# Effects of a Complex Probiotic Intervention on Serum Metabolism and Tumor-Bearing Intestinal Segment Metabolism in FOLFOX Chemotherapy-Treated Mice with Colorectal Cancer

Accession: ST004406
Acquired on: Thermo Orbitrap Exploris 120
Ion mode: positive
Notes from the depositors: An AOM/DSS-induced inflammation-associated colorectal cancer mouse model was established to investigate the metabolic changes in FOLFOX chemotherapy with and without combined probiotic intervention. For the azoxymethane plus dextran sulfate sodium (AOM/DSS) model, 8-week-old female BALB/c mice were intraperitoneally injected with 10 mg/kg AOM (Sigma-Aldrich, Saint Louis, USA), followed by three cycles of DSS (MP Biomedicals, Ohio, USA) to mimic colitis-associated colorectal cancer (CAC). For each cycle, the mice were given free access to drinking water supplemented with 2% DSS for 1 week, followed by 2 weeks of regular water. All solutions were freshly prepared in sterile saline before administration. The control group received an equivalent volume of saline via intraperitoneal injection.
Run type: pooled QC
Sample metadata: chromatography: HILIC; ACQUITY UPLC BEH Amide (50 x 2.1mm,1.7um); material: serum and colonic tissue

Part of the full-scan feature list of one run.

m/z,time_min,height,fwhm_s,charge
395.055,0.20,1.3e6,2,-
654.452,0.20,1.0e6,3,-
651.139,0.20,8.8e5,2,-
491.292,0.21,6.5e5,3,-
364.342,0.22,9.1e5,3,-
336.311,0.24,8.8e5,4,-
938.285,0.25,3.2e6,3,1
797.160,0.26,3.5e6,3,1
593.157,0.26,3.3e6,3,-
308.025,0.26,3.3e6,3,-
94.473,0.26,3.2e6,3,-
322.077,0.26,2.9e6,3,-
707.169,0.26,2.8e6,3,1
952.300,0.26,2.6e6,3,1
594.158,0.26,2.5e6,3,-
1146.323,0.26,2.4e6,3,1
689.161,0.26,2.4e6,2,-
94.584,0.26,2.2e6,3,-
684.556,0.26,2.1e6,3,-
429.088,0.26,1.8e6,3,-
667.176,0.26,1.7e6,3,-
382.044,0.26,1.6e6,3,-
871.178,0.26,1.5e6,3,1
781.187,0.26,1.5e6,3,-
359.028,0.26,1.3e6,3,-
505.086,0.26,1.1e6,3,-
149.045,0.26,9.8e5,3,-
532.353,0.27,3.5e6,3,-
445.367,0.27,1.6e6,3,-
167.055,0.27,1.5e6,3,-
1026.318,0.27,1.3e6,3,-
1012.302,0.27,1.0e6,3,-
701.409,0.27,5.7e5,4,-
452.393,0.28,2.1e6,3,-
394.352,0.28,1.6e6,3,-
380.337,0.28,1.6e6,4,-
496.420,0.28,1.5e6,5,-
370.278,0.30,1.6e6,2,-
312.238,0.30,1.4e6,8,-
384.259,0.30,1.2e6,7,-
845.528,0.30,1.1e6,5,-
740.521,0.31,3.6e6,3,1
776.556,0.31,3.5e6,3,-
742.535,0.31,2.5e6,4,1
720.587,0.31,2.1e6,2,-
81.619,0.31,1.8e6,2,-
81.507,0.31,1.7e6,2,-
702.541,0.31,1.5e6,3,-
779.539,0.31,9.4e5,3,-
718.537,0.32,3.1e6,4,1
692.558,0.32,1.7e6,3,-
716.522,0.32,1.4e6,2,-
772.523,0.33,2.8e6,4,1
237.169,0.33,2.7e6,5,1
728.521,0.33,2.0e6,5,-
165.051,0.33,1.3e6,3,-
826.565,0.33,1.0e6,4,-
744.496,0.33,9.1e5,3,-
752.519,0.33,8.6e5,3,-
794.509,0.33,7.5e5,3,-
273.167,0.33,6.3e5,3,-
140.118,0.33,6.3e5,4,-
158.165,0.33,4.3e5,3,-
103.131,0.33,3.3e5,5,-
132.102,0.35,1.6e6,7,-
360.362,0.35,5.3e5,3,-
797.162,0.35,3.9e5,3,-
517.367,0.35,3.8e5,5,-
617.343,0.35,3.3e5,3,-
172.133,0.36,2.6e6,5,-
454.171,0.36,1.1e6,3,-
259.151,0.36,1.1e6,4,-
250.178,0.36,6.3e5,3,-
193.144,0.36,5.5e5,5,-
565.366,0.36,5.3e5,5,-
202.086,0.36,5.1e5,3,-
684.203,0.36,4.4e5,14,-
219.113,0.36,4.3e5,6,-
523.244,0.36,4.2e5,3,-
275.125,0.36,3.6e5,3,-
112.050,0.36,3.5e5,3,-
120.080,0.36,3.3e5,3,-
302.207,0.37,3.0e6,5,1
184.060,0.37,1.9e6,3,-
114.066,0.37,1.5e6,5,-
281.149,0.37,1.4e6,3,-
72.081,0.37,1.3e6,5,-
251.139,0.37,1.2e6,5,-
136.062,0.37,1.2e6,5,-
122.081,0.37,8.9e5,4,-
295.165,0.37,8.8e5,3,-
301.119,0.37,8.8e5,3,-
166.050,0.37,7.3e5,3,-
337.273,0.37,7.0e5,4,-
179.070,0.37,6.8e5,3,-
190.050,0.37,6.2e5,3,-
277.154,0.37,5.7e5,3,-
350.207,0.37,5.3e5,3,-
99.055,0.37,5.3e5,4,-
126.102,0.37,5.2e5,5,-
88.050,0.37,4.9e5,3,-
603.326,0.37,4.7e5,3,-
611.186,0.37,4.7e5,13,-
837.547,0.37,4.5e5,3,-
330.238,0.37,4.2e5,3,-
145.076,0.37,4.1e5,6,-
84.081,0.37,3.9e5,14,-
137.046,0.37,3.7e5,3,-
537.168,0.37,3.2e5,10,-
482.405,0.37,3.1e5,12,-
281.196,0.38,2.9e6,5,-
316.223,0.38,2.5e6,5,1
255.065,0.38,2.5e6,3,-
285.076,0.38,2.3e6,3,-
231.059,0.38,1.6e6,5,-
265.064,0.38,1.5e6,3,-
245.136,0.38,1.4e6,5,-
326.305,0.38,1.4e6,3,-
247.053,0.38,1.3e6,5,-
324.290,0.38,1.2e6,3,-
308.160,0.38,1.2e6,3,-
349.274,0.38,1.1e6,3,-
342.249,0.38,1.1e6,4,-
161.071,0.38,1.0e6,7,-
114.091,0.38,1.0e6,3,-
321.242,0.38,9.8e5,3,-
246.069,0.38,9.7e5,7,-
428.285,0.38,9.7e5,3,-
348.290,0.38,9.0e5,3,-
298.222,0.38,8.8e5,8,-
303.178,0.38,7.2e5,4,-
137.071,0.38,6.9e5,3,-
179.128,0.38,6.4e5,3,-
343.226,0.38,6.2e5,5,-
177.066,0.38,6.2e5,7,-
174.055,0.38,5.8e5,4,-
381.312,0.38,5.5e5,3,-
168.065,0.38,5.3e5,5,-
261.110,0.38,5.0e5,4,-
146.060,0.38,4.7e5,5,-
320.163,0.38,4.5e5,5,-
201.110,0.38,3.5e5,3,-
233.129,0.39,3.5e6,3,-
83.060,0.39,3.3e6,7,-
125.071,0.39,3.1e6,3,-
267.180,0.39,3.1e6,3,-
235.111,0.39,2.5e6,3,-
346.233,0.39,2.1e6,3,-
356.254,0.39,1.8e6,2,-
158.060,0.39,1.4e6,4,-
252.157,0.39,1.2e6,3,-
288.192,0.39,1.2e6,5,-
204.065,0.39,1.2e6,6,-
276.134,0.39,9.6e5,3,-
472.312,0.39,8.8e5,3,-
174.079,0.39,8.5e5,3,-
261.069,0.39,8.1e5,3,-
289.162,0.39,7.8e5,3,-
205.060,0.39,7.4e5,7,-
215.139,0.39,6.2e5,4,-
408.195,0.39,6.1e5,3,-
319.227,0.39,6.0e5,7,-
415.280,0.39,5.6e5,3,-
192.065,0.39,5.6e5,3,-
334.179,0.39,5.1e5,3,-
171.138,0.39,5.0e5,3,-
157.076,0.39,4.9e5,8,-
303.232,0.40,2.7e6,3,-
116.070,0.40,1.4e6,5,-
231.120,0.40,1.3e6,3,-
328.233,0.40,1.2e6,3,-
234.098,0.40,8.7e5,3,-
229.155,0.40,8.4e5,3,-
162.055,0.40,7.9e5,5,-
129.102,0.40,7.8e5,4,-
348.193,0.40,6.4e5,3,-
97.076,0.40,5.9e5,15,-
254.196,0.40,5.7e5,4,-
812.545,0.40,5.5e5,5,-
386.275,0.40,4.6e5,4,-
295.227,0.40,4.2e5,7,-
302.305,0.41,3.3e6,2,-
577.519,0.41,2.6e6,2,-
435.287,0.41,2.3e6,2,-
368.261,0.41,2.2e6,2,-
372.293,0.41,2.1e6,3,-
792.577,0.41,2.0e6,2,-
251.106,0.41,1.9e6,3,-
150.055,0.41,1.6e6,4,-
192.159,0.41,1.5e6,3,-
288.290,0.41,1.3e6,3,-
297.144,0.41,8.7e5,2,-
182.081,0.41,8.5e5,5,-
279.232,0.41,7.8e5,4,-
372.259,0.41,6.7e5,3,-
270.191,0.41,5.6e5,3,-
339.253,0.41,5.3e5,3,-
165.102,0.41,4.1e5,5,-
100.076,0.41,2.8e5,4,-
318.282,0.42,1.9e6,2,-
